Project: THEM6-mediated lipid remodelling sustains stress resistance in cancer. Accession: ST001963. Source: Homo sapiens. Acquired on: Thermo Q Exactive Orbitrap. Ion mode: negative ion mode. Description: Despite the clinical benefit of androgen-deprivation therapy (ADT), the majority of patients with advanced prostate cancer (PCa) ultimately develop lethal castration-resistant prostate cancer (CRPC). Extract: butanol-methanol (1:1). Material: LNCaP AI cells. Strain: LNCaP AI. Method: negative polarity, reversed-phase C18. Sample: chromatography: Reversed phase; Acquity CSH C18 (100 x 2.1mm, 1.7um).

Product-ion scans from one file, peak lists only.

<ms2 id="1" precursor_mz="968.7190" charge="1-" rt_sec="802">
<x>576.806 539.933 460.817 401.933 398.712 364.288 298.230 275.137 194.946 176.937 96.970</x>
<y>100 20 38 18 17 20 18 19 24 25 36</y>
</ms2>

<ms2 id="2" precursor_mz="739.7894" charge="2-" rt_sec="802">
<x>794.749 696.764 598.787 538.509 456.840 436.372 359.633 300.381 248.879 216.929 194.947 190.006 176.936 166.409 122.972 115.664 106.079</x>
<y>19 100 77 16 16 16 16 16 15 15 99 14 30 16 13 14 15</y>
</ms2>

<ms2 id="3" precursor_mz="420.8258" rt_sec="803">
<x>273.718 148.961 140.179 105.109 104.923 81.047 80.965 66.060 54.017</x>
<y>18 16 16 16 17 16 100 14 12</y>
</ms2>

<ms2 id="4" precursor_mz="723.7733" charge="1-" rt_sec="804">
<x>430.160 408.173 405.070 233.808 194.947 176.936 148.095 96.970 59.910</x>
<y>16 16 14 14 60 55 14 100 11</y>
</ms2>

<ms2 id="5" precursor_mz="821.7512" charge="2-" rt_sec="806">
<x>1486.636 1158.692 958.663 860.690 711.544 529.182 507.981 434.459 402.078 233.321 206.738 205.968 194.947 190.352 176.936 156.007 146.167 126.858</x>
<y>34 34 98 100 28 25 24 24 21 17 17 19 94 19 44 15 14 18</y>
</ms2>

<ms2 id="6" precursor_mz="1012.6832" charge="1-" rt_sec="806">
<x>958.683 718.749 706.397 202.851 194.948 146.951 96.969</x>
<y>55 100 64 43 46 45 60</y>
</ms2>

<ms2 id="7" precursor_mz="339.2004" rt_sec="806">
<x>339.200 304.343 200.921 188.039 162.001 142.132 98.974 96.970 85.034 84.022 50.021</x>
<y>100 2 3 2 2 3 2 4 2 2 2</y>
</ms2>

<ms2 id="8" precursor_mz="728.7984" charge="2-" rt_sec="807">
<x>1183.023 1151.439 915.670 827.787 674.786 576.812 555.818 446.862 434.865 348.468 336.889 318.877 286.607 218.204 194.947 176.937 168.493 153.542 102.631</x>
<y>11 11 11 11 13 14 10 10 45 9 100 20 10 9 49 12 10 8 10</y>
</ms2>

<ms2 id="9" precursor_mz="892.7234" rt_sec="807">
<x>598.784 580.780 562.764 544.752 294.848 194.946 176.936 146.097 129.888 109.025 102.098 96.970</x>
<y>100 32 34 90 19 33 24 17 17 19 19 68</y>
</ms2>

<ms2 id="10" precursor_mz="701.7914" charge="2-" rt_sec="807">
<x>854.785 816.724 787.263 718.744 690.538 664.718 620.776 602.758 584.752 496.603 485.455 478.734 415.026 390.253 336.887 260.572 216.927 194.947 176.936 164.710 146.280 125.954 117.406 112.402 112.125 109.068 96.970</x>
<y>8 37 10 76 9 14 27 36 11 9 8 9 9 9 10 7 10 100 56 8 8 8 9 7 8 8 61</y>
</ms2>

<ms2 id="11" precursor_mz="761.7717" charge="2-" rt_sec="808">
<x>1196.999 838.714 740.731 734.481 722.719 704.712 301.817 227.426 216.929 194.947 176.936 118.490 109.404</x>
<y>15 29 58 16 21 19 14 19 27 100 73 13 12</y>
</ms2>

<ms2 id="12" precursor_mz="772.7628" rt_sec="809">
<x>720.816 696.338 576.806 558.795 522.774 478.831 460.818 442.808 424.797 420.828 318.875 216.929 194.947 176.937 96.970</x>
<y>10 8 11 12 14 76 67 100 60 9 12 15 36 14 62</y>
</ms2>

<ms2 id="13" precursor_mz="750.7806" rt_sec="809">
<x>594.734 548.592 512.160 456.848 438.841 420.825 402.813 340.858 336.889 216.928 201.926 198.919 194.947 176.937 96.970 78.959</x>
<y>6 6 6 100 38 49 11 6 9 24 7 6 30 10 32 5</y>
</ms2>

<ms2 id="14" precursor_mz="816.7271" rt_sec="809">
<x>618.041 587.495 566.739 540.867 500.305 96.970 78.958</x>
<y>26 29 100 28 27 92 23</y>
</ms2>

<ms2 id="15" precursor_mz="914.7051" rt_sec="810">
<x>646.416 602.759 584.749 566.738 492.071 185.915 96.970 90.975</x>
<y>25 46 46 45 25 20 100 19</y>
</ms2>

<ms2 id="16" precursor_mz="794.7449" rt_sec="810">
<x>598.787 580.779 562.766 544.755 526.745 482.797 464.787 431.874 343.068 268.777 216.927 121.935 96.970 78.959</x>
<y>31 30 56 100 66 21 33 16 16 14 22 15 77 19</y>
</ms2>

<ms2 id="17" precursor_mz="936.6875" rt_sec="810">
<x>779.104 704.714 683.040 668.693 620.803 462.066 341.857 97.914 96.969 66.043</x>
<y>77 92 70 100 73 61 66 59 89 56</y>
</ms2>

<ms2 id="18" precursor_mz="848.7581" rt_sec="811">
<x>456.846 438.839 420.823 246.730 194.947 192.206 176.937 160.991 122.946 122.935 96.970 81.068</x>
<y>91 33 40 16 96 18 31 17 17 17 100 19</y>
</ms2>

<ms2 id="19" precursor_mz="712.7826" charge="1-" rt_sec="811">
<x>531.375 216.929 194.947 176.936 97.101 96.970 78.959</x>
<y>18 17 72 81 13 100 23</y>
</ms2>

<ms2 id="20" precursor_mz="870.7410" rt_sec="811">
<x>790.490 787.215 576.804 478.827 460.818 454.080 442.806 439.118 194.946 176.936 160.007 110.082 96.970</x>
<y>25 22 89 100 97 26 42 22 42 39 20 19 78</y>
</ms2>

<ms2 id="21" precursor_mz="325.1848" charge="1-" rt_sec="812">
<x>325.185 270.251 198.128 183.013</x>
<y>100 1 1 2</y>
</ms2>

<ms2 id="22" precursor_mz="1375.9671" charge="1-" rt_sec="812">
<x>1375.968 1065.770 1047.654 789.419 673.486 645.455 579.631 502.688 391.227 363.193 328.692 281.248 255.233 227.202 196.208 152.996 103.971</x>
<y>78 10 10 9 49 20 11 10 42 19 8 100 97 89 8 74 8</y>
</ms2>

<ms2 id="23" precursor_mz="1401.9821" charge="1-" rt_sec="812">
<x>1401.973 1383.143 771.628 699.500 673.486 671.467 645.458 435.251 417.243 391.226 389.211 281.249 255.233 253.217 227.202 152.996 96.970</x>
<y>54 5 4 5 16 17 6 5 8 8 6 100 39 24 26 42 6</y>
</ms2>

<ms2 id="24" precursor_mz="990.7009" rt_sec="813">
<x>773.748 771.249 200.004 179.784</x>
<y>92 100 83 99</y>
</ms2>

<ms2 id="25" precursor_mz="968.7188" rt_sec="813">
<x>842.847 626.655 576.806 468.999 460.818 393.410 387.160 246.292 194.947 129.084</x>
<y>51 42 100 41 89 38 45 42 87 42</y>
</ms2>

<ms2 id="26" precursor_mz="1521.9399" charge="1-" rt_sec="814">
<x>1423.966 831.459 829.435 814.934 729.811 706.283 690.042 381.527 343.318 316.076 281.248 255.234 253.217 227.204 218.427 191.102 152.996</x>
<y>100 16 6 4 5 5 5 4 4 4 35 7 8 4 4 4 4</y>
</ms2>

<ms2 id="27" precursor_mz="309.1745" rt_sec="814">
<x>309.175 244.134 190.779 179.894 178.104 143.029 96.960 57.010</x>
<y>100 3 2 3 3 2 11 2</y>
</ms2>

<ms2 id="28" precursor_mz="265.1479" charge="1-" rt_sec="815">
<x>265.148 96.960</x>
<y>100 30</y>
</ms2>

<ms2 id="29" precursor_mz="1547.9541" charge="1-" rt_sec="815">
<x>1449.978 857.478 829.436 417.241 281.249 253.218</x>
<y>100 11 12 7 46 15</y>
</ms2>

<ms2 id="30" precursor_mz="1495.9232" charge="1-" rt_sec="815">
<x>1397.943 831.466 499.359 363.194 352.896 281.248 255.233 227.201 116.840 114.976</x>
<y>100 9 7 9 6 11 13 11 6 6</y>
</ms2>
